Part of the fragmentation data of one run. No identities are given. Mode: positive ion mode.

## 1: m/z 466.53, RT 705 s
{picco 466.53 int. 100, picco 466.31 int. 9, picco 427.83 int. 5, picco 407.69 int. 5, picco 399.21 int. 6, picco 332.99 int. 5, picco 304.03 int. 5, picco 294.93 int. 5, picco 285.23 int. 6, picco 270.70 int. 5, picco 261.26 int. 6, picco 243.25 int. 8, picco 241.31 int. 7, picco 227.96 int. 5, picco 226.95 int. 13, picco 204.29 int. 5, picco 87.18 int. 5, picco 46.73 int. 7}

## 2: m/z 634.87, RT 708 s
{picco 565.08 int. 8, picco 498.91 int. 25, picco 482.52 int. 11, picco 431.91 int. 12, picco 430.92 int. 100, picco 421.22 int. 7, picco 367.27 int. 8, picco 364.92 int. 9, picco 363.93 int. 17, picco 362.93 int. 92, picco 294.93 int. 9, picco 284.54 int. 7, picco 283.26 int. 7, picco 230.93 int. 8, picco 226.95 int. 78, picco 159.98 int. 8, picco 158.96 int. 35, picco 90.97 int. 7}

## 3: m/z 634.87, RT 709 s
{picco 631.49 int. 7, picco 631.43 int. 11, picco 600.39 int. 7, picco 599.52 int. 7, picco 566.88 int. 8, picco 498.90 int. 29, picco 432.93 int. 9, picco 431.91 int. 7, picco 430.92 int. 100, picco 364.94 int. 7, picco 363.92 int. 10, picco 362.93 int. 96, picco 362.86 int. 10, picco 294.94 int. 12, picco 226.95 int. 94, picco 165.09 int. 7, picco 158.97 int. 18, picco 81.19 int. 8}

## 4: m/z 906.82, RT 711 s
{picco 907.00 int. 15, picco 906.82 int. 14, picco 904.74 int. 13, picco 904.54 int. 13, picco 838.84 int. 16, picco 771.85 int. 13, picco 770.85 int. 64, picco 702.86 int. 38, picco 636.91 int. 17, picco 634.88 int. 76, picco 566.89 int. 31, picco 498.90 int. 19, picco 431.92 int. 13, picco 430.91 int. 32, picco 362.93 int. 31, picco 256.06 int. 13, picco 227.95 int. 16, picco 226.95 int. 100}

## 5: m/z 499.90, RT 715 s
{picco 497.57 int. 21, picco 497.39 int. 6, picco 496.57 int. 42, picco 494.56 int. 5, picco 436.89 int. 6, picco 430.91 int. 5, picco 419.15 int. 4, picco 362.92 int. 18, picco 362.87 int. 6, picco 298.98 int. 5, picco 295.94 int. 5, picco 294.94 int. 15, picco 227.96 int. 16, picco 226.95 int. 100, picco 162.99 int. 5, picco 158.96 int. 17, picco 129.99 int. 5, picco 90.96 int. 6}

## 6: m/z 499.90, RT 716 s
{picco 497.57 int. 35, picco 496.82 int. 10, picco 496.57 int. 52, picco 496.14 int. 9, picco 482.80 int. 9, picco 466.93 int. 9, picco 430.91 int. 9, picco 413.00 int. 8, picco 398.82 int. 10, picco 362.93 int. 34, picco 228.95 int. 8, picco 226.95 int. 100, picco 226.63 int. 9, picco 172.91 int. 11, picco 158.96 int. 49, picco 144.99 int. 10, picco 122.25 int. 10, picco 58.88 int. 10}

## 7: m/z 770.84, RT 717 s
{picco 770.51 int. 10, picco 728.50 int. 10, picco 702.85 int. 11, picco 634.89 int. 20, picco 568.90 int. 9, picco 566.88 int. 23, picco 499.90 int. 9, picco 498.90 int. 25, picco 495.57 int. 8, picco 430.91 int. 34, picco 402.59 int. 10, picco 362.92 int. 37, picco 256.92 int. 9, picco 226.98 int. 14, picco 226.95 int. 100, picco 158.96 int. 14, picco 110.55 int. 8, picco 76.25 int. 9}

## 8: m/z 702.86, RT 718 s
{picco 702.60 int. 10, picco 700.55 int. 13, picco 665.41 int. 9, picco 634.87 int. 17, picco 566.89 int. 25, picco 541.44 int. 9, picco 498.90 int. 26, picco 494.56 int. 9, picco 431.92 int. 13, picco 430.92 int. 84, picco 381.95 int. 10, picco 362.92 int. 42, picco 230.92 int. 8, picco 226.95 int. 100, picco 201.40 int. 10, picco 158.96 int. 38, picco 129.91 int. 9, picco 109.92 int. 9}

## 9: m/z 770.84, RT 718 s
{picco 770.85 int. 7, picco 768.49 int. 8, picco 634.88 int. 14, picco 567.89 int. 13, picco 566.89 int. 26, picco 565.08 int. 8, picco 499.90 int. 10, picco 498.90 int. 41, picco 432.92 int. 12, picco 430.91 int. 30, picco 362.93 int. 18, picco 277.17 int. 8, picco 251.07 int. 7, picco 226.95 int. 100, picco 221.88 int. 8, picco 216.92 int. 7, picco 158.96 int. 22, picco 144.26 int. 8}

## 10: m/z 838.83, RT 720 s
{picco 770.85 int. 11, picco 725.90 int. 7, picco 702.86 int. 23, picco 701.10 int. 7, picco 700.92 int. 7, picco 635.89 int. 8, picco 634.87 int. 20, picco 568.90 int. 9, picco 567.89 int. 10, picco 566.88 int. 36, picco 560.54 int. 7, picco 430.91 int. 31, picco 362.93 int. 8, picco 294.94 int. 14, picco 226.95 int. 100, picco 158.96 int. 31, picco 136.12 int. 8, picco 68.03 int. 9}

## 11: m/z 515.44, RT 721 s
{picco 515.54 int. 4, picco 515.44 int. 100, picco 515.36 int. 26, picco 515.27 int. 4, picco 512.82 int. 4, picco 510.16 int. 5, picco 510.13 int. 4, picco 453.79 int. 4, picco 446.89 int. 4, picco 431.52 int. 5, picco 378.90 int. 6, picco 349.18 int. 5, picco 336.81 int. 5, picco 311.01 int. 4, picco 226.95 int. 12, picco 174.93 int. 4, picco 173.02 int. 5, picco 161.13 int. 5}

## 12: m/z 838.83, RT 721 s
{picco 771.87 int. 10, picco 770.87 int. 16, picco 704.86 int. 10, picco 703.86 int. 13, picco 702.87 int. 30, picco 566.89 int. 43, picco 498.91 int. 21, picco 475.95 int. 10, picco 432.94 int. 9, picco 431.92 int. 14, picco 430.91 int. 28, picco 362.93 int. 22, picco 298.06 int. 10, picco 294.94 int. 14, picco 228.95 int. 9, picco 226.95 int. 100, picco 158.97 int. 35, picco 112.03 int. 9}

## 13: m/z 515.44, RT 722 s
{picco 515.53 int. 2, picco 515.44 int. 100, picco 515.36 int. 5, picco 515.19 int. 2, picco 453.77 int. 2, picco 450.57 int. 1, picco 447.91 int. 1, picco 336.86 int. 2, picco 311.93 int. 2, picco 310.91 int. 2, picco 309.94 int. 1, picco 244.94 int. 1, picco 243.94 int. 2, picco 242.93 int. 2, picco 226.95 int. 2, picco 216.93 int. 1, picco 125.44 int. 2, picco 106.95 int. 1}

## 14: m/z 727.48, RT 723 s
{picco 727.72 int. 3, picco 727.49 int. 11, picco 727.40 int. 3, picco 723.53 int. 3, picco 688.44 int. 3, picco 687.44 int. 14, picco 686.57 int. 3, picco 686.44 int. 54, picco 685.44 int. 100, picco 672.96 int. 3, picco 614.96 int. 3, picco 430.91 int. 3, picco 321.86 int. 3, picco 301.72 int. 3, picco 270.01 int. 3, picco 266.52 int. 3, picco 226.95 int. 6, picco 158.97 int. 5}

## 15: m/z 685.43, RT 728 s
{picco 685.44 int. 100, picco 685.35 int. 3, picco 649.80 int. 3, picco 649.44 int. 3, picco 620.54 int. 3, picco 546.37 int. 3, picco 489.02 int. 3, picco 430.92 int. 3, picco 429.34 int. 3, picco 355.09 int. 3, picco 349.00 int. 3, picco 346.26 int. 3, picco 341.24 int. 3, picco 324.91 int. 4, picco 303.15 int. 3, picco 301.22 int. 3, picco 226.95 int. 8, picco 179.12 int. 3}

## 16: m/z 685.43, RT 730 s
{picco 685.57 int. 2, picco 685.43 int. 100, picco 685.28 int. 2, picco 683.69 int. 2, picco 683.51 int. 3, picco 683.46 int. 2, picco 655.88 int. 2, picco 622.36 int. 2, picco 620.55 int. 3, picco 566.92 int. 3, picco 430.91 int. 5, picco 394.33 int. 2, picco 268.97 int. 2, picco 226.95 int. 2, picco 217.20 int. 2, picco 207.13 int. 2, picco 201.05 int. 2, picco 158.97 int. 2}

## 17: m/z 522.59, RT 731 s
{picco 522.60 int. 100, picco 520.58 int. 20, picco 519.34 int. 5, picco 480.53 int. 4, picco 480.50 int. 5, picco 457.85 int. 5, picco 447.41 int. 4, picco 388.85 int. 11, picco 362.92 int. 7, picco 320.86 int. 8, picco 309.09 int. 5, picco 302.74 int. 5, picco 270.31 int. 7, picco 250.91 int. 5, picco 226.95 int. 5, picco 218.93 int. 5, picco 184.89 int. 5, picco 144.99 int. 6}

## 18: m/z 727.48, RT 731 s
{picco 727.48 int. 27, picco 725.59 int. 6, picco 724.61 int. 4, picco 687.44 int. 9, picco 686.44 int. 31, picco 685.43 int. 100, picco 684.27 int. 5, picco 610.18 int. 4, picco 589.57 int. 3, picco 566.26 int. 4, picco 495.56 int. 3, picco 320.86 int. 5, picco 311.28 int. 4, picco 301.21 int. 3, picco 226.95 int. 3, picco 158.96 int. 4, picco 147.94 int. 4, picco 132.99 int. 3}

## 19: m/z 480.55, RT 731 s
{picco 480.55 int. 100, picco 478.51 int. 6, picco 477.29 int. 6, picco 413.27 int. 6, picco 371.16 int. 6, picco 370.33 int. 7, picco 352.35 int. 6, picco 347.25 int. 6, picco 343.12 int. 7, picco 320.07 int. 6, picco 270.32 int. 6, picco 242.29 int. 6, picco 230.24 int. 6}

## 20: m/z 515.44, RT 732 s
{picco 515.52 int. 7, picco 515.44 int. 100, picco 515.35 int. 11, picco 513.53 int. 4, picco 513.41 int. 3, picco 513.34 int. 4, picco 510.19 int. 3, picco 466.16 int. 3, picco 446.30 int. 3, picco 403.79 int. 3, picco 347.20 int. 3, picco 339.36 int. 3, picco 277.94 int. 3, picco 243.94 int. 8, picco 243.28 int. 4, picco 242.92 int. 6, picco 226.95 int. 6, picco 147.12 int. 3}

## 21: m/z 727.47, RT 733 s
{picco 727.76 int. 4, picco 727.64 int. 6, picco 727.48 int. 26, picco 688.45 int. 6, picco 687.54 int. 4, picco 687.45 int. 9, picco 686.43 int. 43, picco 685.43 int. 100, picco 664.54 int. 5, picco 430.91 int. 6, picco 418.87 int. 4, picco 362.94 int. 4, picco 332.18 int. 4, picco 252.88 int. 8, picco 226.95 int. 5, picco 159.90 int. 4, picco 61.92 int. 4, picco 45.23 int. 5}

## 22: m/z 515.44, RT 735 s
{picco 515.45 int. 100, picco 515.36 int. 12, picco 512.52 int. 5, picco 495.15 int. 6, picco 475.03 int. 4, picco 420.77 int. 4, picco 413.27 int. 4, picco 389.09 int. 5, picco 379.92 int. 6, picco 362.93 int. 6, picco 285.42 int. 4, picco 283.93 int. 4, picco 271.11 int. 4, picco 243.94 int. 5, picco 242.92 int. 4, picco 226.95 int. 20, picco 173.08 int. 4, picco 107.97 int. 5}

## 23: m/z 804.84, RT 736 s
{picco 802.65 int. 11, picco 770.84 int. 10, picco 670.82 int. 8, picco 634.88 int. 14, picco 498.90 int. 9, picco 433.00 int. 8, picco 430.92 int. 12, picco 379.93 int. 7, picco 377.31 int. 7, picco 362.93 int. 22, picco 294.94 int. 14, picco 269.11 int. 8, picco 242.92 int. 8, picco 226.95 int. 100, picco 216.62 int. 9, picco 158.96 int. 14, picco 146.12 int. 22, picco 63.57 int. 8}

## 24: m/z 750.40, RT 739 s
{picco 750.42 int. 10, picco 747.85 int. 23, picco 746.85 int. 6, picco 713.42 int. 6, picco 712.38 int. 29, picco 712.31 int. 7, picco 711.38 int. 47, picco 710.38 int. 44, picco 709.38 int. 100, picco 705.49 int. 7, picco 693.35 int. 7, picco 687.14 int. 4, picco 672.41 int. 5, picco 653.32 int. 6, picco 618.54 int. 8, picco 469.27 int. 5, picco 447.90 int. 4, picco 226.95 int. 12}

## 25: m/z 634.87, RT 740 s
{picco 634.57 int. 13, picco 632.44 int. 10, picco 631.52 int. 9, picco 578.21 int. 9, picco 566.90 int. 16, picco 510.55 int. 10, picco 498.90 int. 33, picco 431.92 int. 9, picco 430.91 int. 78, picco 364.94 int. 12, picco 362.93 int. 99, picco 294.94 int. 11, picco 228.96 int. 11, picco 226.95 int. 100, picco 208.76 int. 8, picco 180.69 int. 9, picco 158.96 int. 60, picco 107.09 int. 9}

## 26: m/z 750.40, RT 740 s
{picco 750.05 int. 3, picco 747.85 int. 7, picco 746.84 int. 5, picco 712.38 int. 18, picco 711.38 int. 47, picco 710.94 int. 4, picco 710.38 int. 41, picco 709.38 int. 100, picco 705.49 int. 3, picco 695.36 int. 10, picco 694.35 int. 3, picco 693.34 int. 6, picco 655.31 int. 4, picco 618.54 int. 6, picco 521.22 int. 4, picco 495.58 int. 5, picco 430.91 int. 3, picco 226.95 int. 5}

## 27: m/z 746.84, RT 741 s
{picco 746.85 int. 9, picco 744.79 int. 4, picco 711.38 int. 21, picco 710.38 int. 35, picco 709.38 int. 100, picco 707.68 int. 3, picco 705.50 int. 4, picco 695.34 int. 4, picco 693.34 int. 7, picco 653.31 int. 3, picco 511.73 int. 3, picco 494.56 int. 3, picco 472.90 int. 3, picco 420.88 int. 2, picco 242.93 int. 3, picco 226.95 int. 6, picco 200.95 int. 9, picco 139.46 int. 3}

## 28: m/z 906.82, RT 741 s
{picco 906.71 int. 10, picco 903.72 int. 10, picco 770.85 int. 13, picco 702.86 int. 29, picco 655.15 int. 9, picco 636.87 int. 11, picco 634.87 int. 16, picco 494.56 int. 11, picco 493.08 int. 8, picco 430.92 int. 34, picco 362.93 int. 36, picco 294.94 int. 17, picco 226.95 int. 100, picco 226.92 int. 9, picco 178.55 int. 8, picco 158.96 int. 8, picco 90.97 int. 8, picco 67.40 int. 9}

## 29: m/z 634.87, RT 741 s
{picco 634.70 int. 10, picco 632.53 int. 10, picco 632.46 int. 9, picco 599.88 int. 9, picco 498.90 int. 27, picco 496.20 int. 8, picco 483.53 int. 10, picco 466.52 int. 9, picco 430.91 int. 76, picco 363.00 int. 8, picco 362.93 int. 94, picco 294.94 int. 11, picco 290.42 int. 10, picco 228.95 int. 11, picco 226.95 int. 100, picco 206.56 int. 9, picco 192.75 int. 9, picco 158.96 int. 40}

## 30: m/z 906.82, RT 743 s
{picco 906.81 int. 9, picco 838.86 int. 16, picco 770.85 int. 36, picco 704.95 int. 8, picco 703.88 int. 12, picco 702.86 int. 34, picco 635.87 int. 13, picco 634.88 int. 38, picco 567.90 int. 8, picco 566.89 int. 20, picco 498.90 int. 27, picco 430.91 int. 27, picco 362.93 int. 28, picco 336.38 int. 9, picco 294.94 int. 18, picco 228.97 int. 8, picco 227.98 int. 9, picco 226.95 int. 100}

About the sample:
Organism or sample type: Cyanobacteria
MS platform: maXis
Study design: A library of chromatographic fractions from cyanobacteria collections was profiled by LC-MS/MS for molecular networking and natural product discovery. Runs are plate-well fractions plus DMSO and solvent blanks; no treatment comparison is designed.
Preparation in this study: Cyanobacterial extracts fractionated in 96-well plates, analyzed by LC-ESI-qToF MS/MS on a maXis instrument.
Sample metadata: method: LC-ESI-qToF MS/MS, maXis
Data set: Cyanobacteria
MassIVE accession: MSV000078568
